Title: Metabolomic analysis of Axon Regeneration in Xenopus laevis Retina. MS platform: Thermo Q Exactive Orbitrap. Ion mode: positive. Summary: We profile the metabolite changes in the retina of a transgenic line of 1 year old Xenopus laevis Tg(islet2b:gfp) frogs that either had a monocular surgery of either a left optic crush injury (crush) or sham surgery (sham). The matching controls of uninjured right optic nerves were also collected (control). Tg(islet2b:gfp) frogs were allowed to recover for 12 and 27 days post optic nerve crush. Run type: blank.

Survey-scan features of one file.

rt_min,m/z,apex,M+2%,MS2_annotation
3.78,181.988,3.9e7,-,
3.78,89.009,2.6e7,-,
3.78,212.986,2.4e7,-,
3.78,146.980,2.2e7,-,
3.78,151.035,2.0e7,-,
3.78,113.108,1.7e7,-,
3.78,165.051,1.6e7,-,
3.78,171.959,7.6e6,-,
3.78,123.049,5.5e6,-,
3.78,111.092,4.8e6,-,
3.78,228.051,3.7e6,-,
3.78,208.039,3.7e6,-,
3.78,316.892,3.7e6,-,
3.78,295.968,3.5e6,-,
3.78,164.067,3.0e6,20,
3.78,195.020,2.7e6,-,
3.78,68.496,2.6e6,-,
3.78,173.956,2.4e6,-,
3.78,123.040,2.3e6,-,
3.78,95.546,1.8e6,-,
3.78,122.097,1.8e6,-,
3.78,154.977,1.6e6,-,
3.78,126.563,1.4e6,-,
3.78,110.522,1.4e6,-,
3.78,89.507,1.3e6,-,
3.78,279.031,1.3e6,-,
3.78,143.060,1.0e6,-,
3.81,109.522,3.0e8,-,
3.81,130.035,7.7e7,-,
3.81,105.043,6.6e7,-,
3.81,114.559,6.4e7,-,
3.81,144.982,4.7e7,-,
3.81,223.015,1.2e7,-,
3.81,130.537,7.5e6,-,
3.81,131.552,2.0e6,-,
3.81,225.029,1.7e6,-,
3.81,285.939,1.4e6,-,
3.81,330.908,1.1e6,-,
3.81,123.046,1.0e6,-,
3.85,94.045,1.4e8,-,
3.89,130.035,4.9e7,-,
3.89,101.071,4.4e7,-,
3.89,133.530,2.3e6,-,
3.89,226.012,2.1e6,-,
3.91,83.061,2.5e8,-,
3.91,131.533,4.1e7,-,
3.91,111.020,1.3e7,-,
3.91,199.001,2.5e6,-,
3.91,184.985,2.0e6,-,
3.91,133.033,1.5e6,-,
3.91,107.071,1.2e6,-,
3.93,89.009,2.8e7,-,
3.93,196.004,2.7e7,-,
3.93,309.984,2.4e6,-,
3.93,182.991,2.1e6,-,
3.93,230.996,1.7e6,-,
3.93,213.983,1.3e6,-,
3.93,311.946,1.0e6,-,
3.95,94.046,8.1e7,-,
3.95,114.559,5.0e7,-,
3.95,326.921,3.4e6,-,
3.95,97.076,1.7e6,-,
3.95,225.072,1.3e6,-,
3.95,263.089,1.3e6,-,
3.97,105.043,7.1e7,-,
3.97,110.024,1.3e7,-,
3.97,83.062,2.8e6,-,
4.02,109.522,2.7e8,-,
4.02,94.045,1.5e8,-,
4.02,118.527,5.2e6,-,
4.02,197.007,1.6e6,-,
4.02,124.544,1.3e6,-,
4.02,199.999,1.2e6,-,
4.02,135.542,1.0e6,-,
4.04,181.988,4.0e7,-,
4.04,110.023,3.2e7,-,
4.04,110.020,2.3e7,-,
4.04,95.044,2.1e7,-,
4.04,151.035,1.8e7,-,
4.04,167.013,6.4e6,-,
4.04,153.993,4.0e6,-,
4.04,181.028,3.7e6,-,
4.04,102.536,3.3e6,-,
4.04,68.496,2.7e6,-,
4.04,106.050,2.0e6,-,
4.04,140.961,2.0e6,-,
4.04,89.510,1.9e6,-,
4.04,182.985,1.7e6,-,
4.04,121.527,1.5e6,-,
4.04,142.550,1.3e6,-,
4.04,74.033,1.0e6,-,
4.06,109.522,3.7e8,-,
4.06,111.020,1.1e7,-,
4.06,112.018,4.8e6,-,
4.06,134.552,1.6e6,-,
4.06,90.507,1.0e6,-,
4.08,101.071,5.1e7,-,
4.08,114.559,4.8e7,-,
4.08,237.030,3.3e6,-,
4.08,222.055,1.3e6,-,
4.10,144.982,4.7e7,-,
4.10,130.533,6.3e6,-,
4.10,111.039,3.3e6,-,
4.14,94.045,1.0e8,-,
4.14,130.035,6.5e7,-,
4.14,171.959,5.7e6,-,
4.16,109.522,2.8e8,-,
4.16,102.034,2.5e7,-,
4.16,89.009,2.4e7,-,
4.16,340.937,1.7e6,-,
4.19,83.061,1.8e8,-,
4.21,109.522,2.7e8,-,
4.21,83.061,1.3e8,-,
4.21,94.046,1.0e8,-,
4.21,110.522,2.0e6,-,
4.21,89.507,1.7e6,-,
4.21,133.033,1.2e6,-,
4.23,144.982,4.2e7,-,
4.23,197.001,1.6e6,-,
4.27,83.061,1.3e8,-,
4.27,101.071,2.3e7,-,
4.29,105.043,3.4e7,-,
4.31,83.061,8.0e7,-,
4.33,113.108,2.4e7,-,
4.33,337.146,1.8e7,2,
4.33,105.043,1.8e7,-,
4.33,146.980,1.4e7,-,
4.33,81.045,8.8e6,-,
4.33,210.133,6.5e6,-,
4.33,168.113,1.5e6,-,C8H14N3O+
4.33,208.949,1.1e6,-,
4.40,127.123,7.3e6,-,C7H15N2+
4.40,95.061,7.3e6,-,
4.40,133.133,6.5e6,-,
4.40,151.035,6.0e6,-,
4.42,144.982,3.2e7,-,
4.42,146.980,1.4e7,-,
4.42,210.133,7.7e6,1,
4.42,119.118,3.0e6,-,
4.44,83.061,5.1e7,-,
4.44,127.123,1.0e7,-,
4.44,81.045,9.8e6,-,
4.44,82.053,2.7e6,-,
4.44,123.079,2.6e6,-,
4.46,74.097,8.0e6,-,
4.46,97.040,2.4e6,-,
4.50,81.045,8.9e6,-,
4.53,181.988,9.9e6,-,
4.53,196.004,8.3e6,-,
4.53,165.051,3.3e6,-,
4.53,151.035,3.2e6,-,
4.55,83.061,5.0e7,-,
4.55,167.154,1.2e6,-,
4.57,146.980,2.0e7,-,
4.59,74.097,1.4e7,-,
4.59,133.133,5.5e6,-,
4.59,106.087,2.1e6,-,
4.61,113.108,1.4e7,-,
4.61,105.043,8.7e6,-,
4.61,210.133,8.2e6,-,
4.61,196.144,1.5e6,-,
4.61,84.081,1.1e6,-,
4.63,74.097,1.3e7,-,
4.63,278.067,1.1e7,-,
4.63,286.064,1.5e6,-,
4.63,279.065,1.5e6,-,
4.65,83.061,4.5e7,-,
4.65,123.079,2.6e6,-,
4.70,127.123,1.4e7,-,C7H15N2+
4.72,95.061,7.1e6,-,
4.76,83.061,5.2e7,-,
4.76,74.097,1.9e7,-,
4.76,103.956,2.4e6,-,
4.78,144.982,8.1e7,-,
4.78,81.045,8.6e6,-,
4.80,144.982,7.5e7,-,
4.87,144.982,9.5e7,-,
4.87,103.956,3.2e6,-,
4.89,83.061,5.0e7,-,
4.91,81.045,8.1e6,-,
4.95,144.982,1.1e8,-,
4.95,146.980,4.3e7,-,
4.95,210.133,2.2e6,-,
4.97,83.061,4.0e7,-,
4.97,74.097,2.5e7,-,
5.02,74.097,3.3e7,-,
5.06,83.061,3.7e7,-,
5.06,146.980,3.2e7,-,
5.06,74.097,2.5e7,-,
5.08,144.982,6.9e7,-,
5.08,146.980,4.8e7,-,
5.08,265.144,1.3e7,45,
5.08,203.223,6.1e6,-,
5.08,179.035,2.4e6,-,
5.10,81.045,8.0e6,-,
5.10,162.009,1.9e6,-,
5.14,95.061,7.3e6,-,
5.17,83.061,4.7e7,-,
5.17,81.045,8.8e6,-,
5.17,74.061,4.3e6,-,
